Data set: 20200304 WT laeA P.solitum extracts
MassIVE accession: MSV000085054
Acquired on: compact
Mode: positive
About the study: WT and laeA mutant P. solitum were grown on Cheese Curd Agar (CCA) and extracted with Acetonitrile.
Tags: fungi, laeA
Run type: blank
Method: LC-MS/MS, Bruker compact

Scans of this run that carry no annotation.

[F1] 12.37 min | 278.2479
95.0859=99.1
97.0656=15.6
103.0536=14.1
105.0687=29.3
106.0829=10.8
107.0895=41.7
109.0637=16.8
109.1011=34.8
111.0850=9.2
112.9300=9.4
113.9648=11.5
114.1279=11.7
114.9602=17.0
114.9857=12.5
119.0891=14.8
121.0276=12.7
121.1023=13.1
123.1161=26.3
132.9607=10.6
133.0600=15.6
135.1101=10.4
139.1172=11.7
140.0097=18.9
146.1059=9.7
147.0649=10.1
147.1186=17.5
149.0244=100.0
149.1321=9.7
150.0166=9.0
158.1158=15.2
169.9317=14.8
180.9333=11.7
180.9922=12.9
189.0266=10.2
193.9204=10.6
206.9850=9.0

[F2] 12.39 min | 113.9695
96.0088=17.0
98.9591=15.7
99.9482=39.5
100.9577=100.0
101.9518=15.7
102.9506=17.3
103.9428=38.9
104.9505=17.3
105.9412=33.0
107.9389=21.6
108.9458=17.0
109.9365=21.6

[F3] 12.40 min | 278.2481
95.0857=100.0
97.0642=14.4
97.1034=24.5
98.0973=7.3
100.0741=12.5
105.0534=7.4
105.0722=34.6
107.0875=21.8
108.1061=8.0
109.1035=43.4
111.1182=10.7
113.9658=14.3
116.9315=7.6
116.9724=10.2
119.0855=22.5
120.0828=7.6
121.0286=11.7
121.1044=32.4
123.1171=12.0
126.0945=8.0
128.1100=8.9
133.1002=11.1
145.1043=8.4
145.9754=7.3
149.0218=99.6
149.1366=11.8
150.0306=17.4
154.9754=11.7
156.9967=8.0
160.9743=9.5
164.9585=9.1
167.9740=12.6
171.8737=8.4
175.0349=10.6
217.0600=8.4
250.0011=7.4

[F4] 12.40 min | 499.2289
181.0879=7.8
189.0154=11.3
211.0688=9.5
227.0996=6.7
236.8717=6.9
256.2418=6.9
276.0219=9.9
281.0990=7.0
283.0840=7.8
299.9694=7.3
301.1376=28.8
319.1343=9.1
325.8344=11.6
329.0132=7.4
343.1408=6.7
349.7649=6.9
365.2189=7.4
369.0895=7.6
370.1110=8.1
378.1844=9.4
379.7940=7.3
386.8224=6.7
390.9919=7.8
402.3605=6.7
425.2308=100.0
426.2291=30.0
427.2273=13.5
427.2673=6.7
430.4607=7.2
443.1153=8.8
450.6742=6.9
471.2694=7.3
476.6975=7.3
481.2105=38.2
481.2799=11.7
482.2346=9.2

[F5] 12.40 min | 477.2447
107.0866=7.6
109.0694=22.0
119.0862=7.2
121.1059=9.1
122.0833=8.2
125.0953=9.8
129.0923=7.2
135.0799=18.8
149.0235=100.0
150.0310=26.7
151.0279=9.2
153.0921=32.4
163.0826=22.4
164.0750=8.8
167.0334=10.1
181.0835=28.4
199.0969=16.0
257.8905=7.6
258.2076=7.5
258.2706=9.2
261.1715=7.5
274.0676=11.4
277.1538=9.2
282.8906=7.3
291.9235=8.6
297.1987=7.3
316.7862=9.1
343.8375=8.8
365.8295=7.8
369.8420=8.2
370.8319=8.1
373.2024=7.8
387.8635=7.8
393.9461=7.5
422.3796=7.6
427.0340=7.9

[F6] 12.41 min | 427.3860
107.0844=6.4
113.1367=5.7
113.9664=7.3
115.1149=5.6
117.0045=6.3
121.1027=7.1
122.0713=7.1
127.1144=13.6
131.9375=5.7
139.1144=31.1
149.1041=7.6
158.1144=6.7
173.0210=7.2
185.1141=20.7
185.1387=6.9
189.8763=6.1
195.0070=6.4
203.1331=16.8
204.1364=9.6
216.9929=7.1
230.9854=5.5
235.8680=5.9
247.0738=5.7
262.0279=5.3
294.8737=5.5
309.2754=9.7
311.2934=100.0
312.2776=5.4
320.3421=7.3
324.3271=85.9
325.3362=22.3
326.2976=13.7
351.1905=7.2
367.2472=8.0
369.2408=7.5
412.0604=5.5

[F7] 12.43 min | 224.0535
95.0497=4.3
95.9751=9.3
96.9380=11.6
96.9689=12.9
97.9434=4.9
97.9682=100.0
98.9692=8.1
99.9668=8.5
113.9640=47.3
114.9482=4.6
115.9810=4.4
116.0744=3.2
116.9725=34.4
117.9905=3.7
126.9659=25.7
127.9736=7.2
128.9406=6.4
129.9762=5.1
130.9817=4.7
131.9742=7.6
135.0138=6.0
135.0448=3.5
136.0242=3.7
137.9639=5.1
141.9608=5.7
143.9576=3.3
156.0118=4.3
159.9520=3.8
167.9984=16.0
168.9943=10.3
190.9990=8.6
192.9948=4.2
206.0640=3.8
207.0383=6.4
208.0311=3.2
209.0119=11.7

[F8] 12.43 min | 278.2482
95.0853=80.7
96.0918=13.0
97.1031=12.7
97.9704=19.7
99.9831=7.8
105.0441=8.4
105.0664=12.4
106.0721=12.1
107.0850=12.5
109.1028=35.9
113.9625=15.2
115.9605=10.5
117.9553=10.0
119.0522=10.8
119.0838=9.1
121.1028=17.3
129.0743=10.2
130.9756=8.5
132.9601=9.3
133.1003=11.2
143.8618=10.0
149.0234=100.0
151.1468=8.5
159.9663=10.4
161.1346=11.4
165.0706=8.7
166.9832=8.7
167.0103=8.0
183.9155=9.6
198.9985=9.9
202.8858=8.0
223.1025=10.5
223.1926=9.9
234.9454=9.2
239.0083=8.9
239.0441=8.5

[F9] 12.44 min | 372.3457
95.0830=26.8
97.1008=16.7
106.0844=29.6
114.0913=10.3
115.9626=13.2
121.0631=17.0
133.9664=11.0
143.1137=9.8
149.0251=100.0
151.0249=11.3
156.8761=10.8
162.0157=9.6
169.0343=9.6
170.0110=10.5
174.0755=13.1
175.0210=13.2
175.0587=10.7
209.0355=13.2
211.8421=9.6
217.8640=14.3
236.8723=14.8
243.8651=10.8
244.1536=10.1
249.1069=12.4
253.8771=10.3
257.1732=10.7
269.0010=11.0
280.3047=10.1
283.2545=11.2
288.0200=14.6
297.2772=10.8
299.0587=10.3
311.2961=55.5
312.3067=15.0
315.0315=11.9
325.3275=25.6

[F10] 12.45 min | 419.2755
101.0658=7.2
111.0082=4.6
114.0919=4.3
115.9592=4.7
122.0695=4.1
133.0770=4.7
139.0748=6.7
140.0786=6.4
140.1108=4.3
143.1066=5.3
144.0149=4.6
149.0207=18.1
150.0229=4.0
161.0896=4.6
165.0174=10.9
167.0116=4.0
181.0122=5.4
198.0018=4.9
202.9018=5.4
204.0554=4.0
214.9738=4.0
215.9118=5.3
239.0076=4.1
246.0265=4.6
265.9977=4.0
275.0605=5.1
284.2928=9.3
294.8893=4.3
295.1587=4.3
296.8864=4.6
297.8630=4.2
312.2952=10.4
320.2281=4.6
353.8434=5.3
417.2795=13.3
419.2747=100.0

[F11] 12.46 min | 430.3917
109.0980=4.7
121.1007=8.9
126.9639=3.2
133.0741=3.5
140.1171=3.3
143.9439=4.0
153.0903=3.3
170.1100=2.7
186.1212=4.6
199.8794=2.8
220.8578=4.5
242.8969=3.0
244.8773=2.7
244.9149=2.7
246.8033=3.0
254.9146=2.9
254.9817=3.1
255.0136=2.8
266.8390=3.1
269.0786=6.4
273.9560=2.9
275.8127=2.9
280.1963=2.9
311.2939=100.0
312.2968=36.6
313.3059=5.3
317.1044=2.9
319.7944=2.9
324.3444=3.2
329.9738=5.2
336.2169=3.4
367.2485=4.1
370.1699=5.1
390.8196=3.3
401.1564=3.0
428.3096=2.9

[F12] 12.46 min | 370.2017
101.0610=10.7
106.0864=8.6
110.0586=7.7
111.0621=4.6
121.0252=10.0
121.0431=6.0
121.0978=7.1
122.1024=4.7
125.0913=6.4
135.1147=5.9
149.0226=100.0
153.9958=6.8
158.1084=4.5
175.9687=4.3
191.9790=4.9
196.0431=5.5
201.8622=5.4
211.0653=5.7
239.8793=5.0
252.8759=4.6
254.0778=4.5
258.0815=4.7
267.0025=7.4
267.2714=6.8
268.2602=7.7
283.2714=7.0
285.0230=5.7
285.1598=6.0
298.1632=5.3
310.3182=6.9
311.3020=21.1
312.2886=5.0
324.3263=89.7
325.3314=17.5
352.2303=4.6
368.4237=5.8

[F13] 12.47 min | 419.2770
96.0496=5.9
97.0765=6.1
101.0582=5.1
111.0757=6.6
112.9988=5.9
115.9648=5.1
120.0859=7.0
127.1133=9.0
137.9666=5.3
148.0336=5.4
149.0222=21.0
149.1353=5.9
155.9856=5.4
165.0117=7.0
168.1424=5.4
181.0100=6.2
184.9730=7.4
194.9817=5.5
202.8774=10.0
219.9881=5.1
222.0216=5.4
258.0920=5.4
268.9695=6.8
281.0744=5.3
284.2971=5.9
285.2884=6.5
293.1369=9.5
293.1600=5.6
308.1097=6.6
312.3091=14.7
334.1355=6.1
358.2240=6.4
387.7513=5.4
414.9245=5.7
417.2644=7.6
419.2723=100.0

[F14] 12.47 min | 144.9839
94.9542=3.5
97.9708=4.7
103.9575=41.1
105.9541=8.0
106.0009=3.3
106.0359=3.7
112.9575=5.0
116.0596=4.5
116.9713=11.4
118.9732=3.9
121.9651=99.2
121.9989=3.6
122.9692=9.4
123.9656=32.0
124.0118=5.7
126.9643=3.5
128.9635=13.2
131.9600=100.0
131.9921=4.6
132.9592=7.1
133.9610=40.5
137.9810=3.3
138.9922=3.3

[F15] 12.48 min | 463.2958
97.0653=44.2
137.0972=40.6
143.9489=40.6
149.0191=96.4
161.0084=39.9
176.0055=43.5
186.0978=58.0
190.8798=37.0
194.1822=37.7
201.9868=44.9
212.0387=42.1
221.0582=51.5
223.0724=50.7
225.0389=38.4
225.2391=41.3
248.9531=41.3
251.9339=42.8
252.9980=47.1
274.7975=57.3
300.7650=37.7
308.8125=50.7
314.7962=39.9
315.3101=47.8
316.7864=49.3
319.8457=38.4
332.2345=39.9
337.1562=87.0
338.8696=68.1
340.7677=37.0
352.8011=37.0
364.8184=39.1
369.0920=49.3
374.8399=42.8
416.2037=42.8
421.1409=40.6
461.3196=100.0

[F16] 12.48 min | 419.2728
95.0534=2.6
95.0877=3.7
98.0370=2.9
103.0408=2.3
109.1008=3.9
112.0458=2.4
127.1103=7.4
128.1237=2.4
129.0519=2.3
142.0549=2.5
149.0225=6.7
165.0166=15.6
175.1067=2.3
195.0556=2.4
195.0902=2.8
209.0002=3.5
238.0257=2.3
240.0615=2.4
242.0366=3.0
246.1319=2.3
253.9914=2.7
259.0590=2.6
272.7912=3.3
281.0204=2.3
284.1638=3.1
284.2981=3.9
293.1359=3.5
320.7719=2.6
327.1422=2.4
333.1776=2.6
338.2033=2.7
373.0678=3.2
376.0949=2.8
417.2599=2.5
417.3055=3.1
419.2745=100.0

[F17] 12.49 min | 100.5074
95.9477=53.2
98.0064=100.0
98.9725=53.2

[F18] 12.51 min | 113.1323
94.9384=9.6
97.0036=22.4
97.9477=10.0
98.0064=38.8
98.9628=75.1
99.9270=14.6
99.9498=31.0
100.0077=14.6
100.9571=100.0
101.9479=53.8
102.9461=17.1
103.9457=21.7
105.9431=8.9
106.0139=19.9
106.9438=17.1
107.0165=22.1
110.9443=16.0

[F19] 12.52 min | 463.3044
112.0498=2.5
113.0579=2.8
149.0164=2.5
171.1162=2.3
173.0249=3.4
174.1447=2.3
176.9812=2.4
186.0869=3.4
186.1107=2.9
188.0244=2.2
189.0209=2.2
203.0504=2.3
214.0088=2.4
221.0862=2.5
222.0869=2.2
224.0632=2.4
225.0635=2.8
227.0260=2.4
246.8157=2.6
246.9470=2.6
258.0233=4.2
261.0471=2.6
264.1393=2.3
289.0861=2.4
299.0711=2.8
308.0254=2.3
342.9945=3.4
359.0386=2.3
416.1318=2.7
426.9376=2.4
430.8069=3.7
436.2269=2.6
440.1548=2.8
448.8672=2.3
461.3056=4.8
463.2997=100.0

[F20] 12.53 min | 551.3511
97.0818=3.0
115.9653=4.5
127.1085=3.8
149.0128=3.0
155.0119=4.0
155.1717=3.4
161.9782=3.1
163.1453=3.8
171.1024=3.3
203.9167=3.3
231.0685=3.3
233.8715=3.5
266.9114=3.3
267.1544=3.2
271.1447=3.1
275.0911=3.8
285.2927=3.3
312.1642=3.5
315.0934=4.2
329.8628=3.2
345.1155=3.2
355.8734=5.8
366.1679=3.3
368.1667=4.4
385.3712=3.8
393.2355=4.0
420.7384=3.5
435.9405=3.4
435.9988=3.8
442.2918=3.5
444.3497=3.3
446.0869=3.3
463.1800=3.1
500.4404=3.8
549.3555=6.2
551.3526=100.0

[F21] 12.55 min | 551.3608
101.0902=4.8
132.1152=8.0
143.1307=5.1
174.0049=4.4
201.1215=4.1
201.9827=4.7
220.9793=4.3
229.1765=5.0
235.0734=5.6
242.0774=4.3
252.1352=4.6
266.9722=6.1
276.0988=8.9
287.9933=4.2
295.8972=4.2
314.1531=4.2
332.2897=5.1
341.8637=4.3
344.1686=5.1
358.1271=6.0
358.3931=5.0
366.1686=4.1
366.8048=5.6
372.2812=4.9
374.7151=5.1
394.3780=6.2
402.7911=4.1
410.4199=4.6
415.8317=5.2
443.3591=5.0
449.1179=4.7
464.2239=4.4
512.1600=5.7
538.7042=4.6
549.3794=4.4
551.3562=100.0

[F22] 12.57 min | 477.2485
107.0833=3.7
110.0385=3.7
121.0256=5.5
121.0612=6.0
125.0991=7.9
135.0795=10.7
136.0794=4.2
141.1286=4.4
145.0739=3.4
149.0249=100.0
150.0266=16.6
151.0356=4.0
153.0915=9.3
163.0781=3.9
163.1075=3.4
164.0801=3.8
167.0307=4.0
171.1041=4.0
181.0842=18.9
182.0911=5.1
199.1038=4.1
207.0359=3.3
216.0321=3.4
233.0576=3.4
233.1245=3.5
245.8981=3.4
270.1791=3.8
274.8547=3.4
284.2208=3.6
345.1004=3.5
354.9534=3.4
368.3286=3.7
396.9619=4.0
434.2650=4.5
450.7877=3.4
455.1063=4.2

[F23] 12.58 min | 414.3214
97.0624=12.6
98.9520=13.4
109.1028=13.6
119.0864=67.8
119.1280=12.8
121.0668=100.0
122.0338=13.4
122.0676=23.3
132.1062=16.5
132.9715=16.2
133.0622=22.5
135.0800=12.3
147.0781=41.1
159.0258=12.3
165.0924=31.4
194.9755=19.4
195.0539=15.4
210.0750=17.8
224.8994=15.2
226.8952=12.8
234.9366=12.6
247.2052=13.9
251.8559=13.6
271.1660=12.0
283.2667=12.6
285.7908=12.6
291.0199=16.2
304.8479=12.6
327.8665=12.3
339.1805=14.7
350.2067=14.1
354.3389=27.0
372.1714=21.5
374.1976=14.9
378.4320=13.9
392.7573=13.4

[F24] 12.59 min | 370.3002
95.0852=35.4
105.0411=11.1
107.0866=20.4
109.1011=20.0
111.1183=11.1
119.0949=10.7
121.0673=100.0
121.1058=14.1
122.0756=20.4
161.1358=16.5
165.0871=12.6
175.1436=13.0
183.0973=10.7
202.8722=13.9
210.0722=10.7
217.0223=12.2
221.8687=11.5
227.1166=14.8
227.1421=18.3
234.8252=11.7
241.0748=12.2
247.1984=12.4
268.2619=11.1
281.8232=10.9
286.0069=11.3
288.1302=11.5
295.2414=10.9
299.0667=12.0
300.0676=13.7
305.1878=13.9
314.7959=13.9
322.8168=15.2
324.3227=82.6
325.3224=21.1
346.1801=11.7
368.2815=17.4

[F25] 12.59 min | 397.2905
107.0869=13.7
109.1053=12.0
121.0653=100.0
132.9697=13.2
142.0244=13.4
147.0787=15.1
149.0283=18.3
155.0821=12.4
156.9922=12.9
165.0177=19.0
167.0177=24.1
168.9296=13.7
173.0311=19.5
190.8763=22.2
192.0603=16.3
200.0327=13.7
203.0428=12.4
216.0563=12.9
220.8635=16.6
222.2317=15.1
223.0516=12.2
237.8705=13.4
241.0555=13.7
247.2082=14.4
253.0980=12.0
256.8635=14.9
260.2762=13.2
266.8075=12.0
279.2272=14.4
281.1172=15.1
283.2686=12.2
284.1138=15.9
298.1145=16.1
327.1508=13.4
334.9353=13.4
339.0220=12.0

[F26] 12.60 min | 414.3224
119.0522=9.6
119.0845=37.0
121.0652=100.0
125.0257=9.8
126.9908=10.0
143.9723=9.6
147.0833=23.7
148.9968=13.1
149.0947=11.9
153.1290=11.9
161.9509=10.2
162.0120=10.2
165.0904=35.2
174.1429=11.0
182.0862=10.0
194.9697=16.4
207.0238=10.6
207.1504=10.4
247.2048=17.0
247.2291=13.9
252.0592=12.9
257.8872=9.6
264.0497=11.4
284.8494=10.2
295.1815=10.6
311.3036=12.1
319.0791=9.6
320.8039=10.0
322.2488=10.6
335.2061=10.4
339.1012=10.4
353.2053=13.3
354.3862=12.3
368.3612=10.2
372.1714=14.9
414.3216=20.7

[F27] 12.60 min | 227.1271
97.9697=42.7
98.9401=12.3
98.9584=17.6
99.9700=12.5
100.9325=50.6
101.0609=17.1
101.9366=11.3
101.9617=16.1
104.9543=13.4
107.0492=11.8
109.1100=11.8
111.0474=21.1
113.9634=33.4
114.9704=12.5
115.0527=16.0
116.9733=100.0
117.9805=23.4
118.9415=26.9
118.9688=27.6
121.0657=17.6
124.0086=10.7
124.9687=14.7
126.9672=93.5
127.9829=23.2
128.9624=28.1
129.9745=21.6
131.9670=17.6
139.9876=14.2
143.9650=13.4
156.9720=16.0
159.1120=14.7
163.9416=26.3
171.0623=12.2
192.9944=15.2
196.0234=15.4
198.9979=15.2

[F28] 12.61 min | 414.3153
99.0781=9.1
113.9591=10.0
116.0721=10.2
118.0903=9.2
119.0870=32.8
121.0646=100.0
122.0662=15.5
130.9635=7.7
133.1010=8.2
137.0625=7.9
145.0195=8.1
147.0892=7.4
165.1033=11.0
166.9758=8.9
169.0630=7.7
170.9265=7.9
173.0246=8.6
175.0519=8.7
178.9014=7.4
186.9998=8.4
201.0447=7.7
214.0691=8.1
217.0191=7.9
219.8604=9.9
247.2119=15.5
256.1428=9.1
270.8631=7.9
283.0337=7.7
301.0705=7.6
303.0748=14.0
311.2936=8.4
316.1332=9.6
354.3486=12.4
372.1715=11.9
386.9094=8.6
398.0928=8.4

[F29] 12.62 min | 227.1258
97.9680=43.7
98.9622=13.6
99.9691=32.7
100.0754=11.3
100.9342=35.4
100.9563=23.8
101.9738=13.0
102.0895=13.4
102.9481=10.0
105.9330=10.2
107.0480=18.3
111.0395=18.9
113.9653=24.4
116.1039=17.4
116.9701=100.0
117.9356=14.0
117.9829=30.6
118.9418=54.8
118.9663=39.1
124.9637=14.2
126.9663=61.0
127.9741=41.8
128.9469=34.2
129.9447=10.6
129.9734=37.8
135.9417=16.3
139.1227=11.9
142.9570=10.8
145.9416=15.7
147.0959=10.0
148.9747=14.0
154.9659=10.8
176.0000=10.4
181.9453=11.0
218.8378=11.5
223.9555=11.0

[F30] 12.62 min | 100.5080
95.0116=20.9
95.9506=68.8
96.0089=95.4
97.0089=100.0
97.9310=28.7
97.9537=33.3
98.0696=12.4
98.9606=82.6
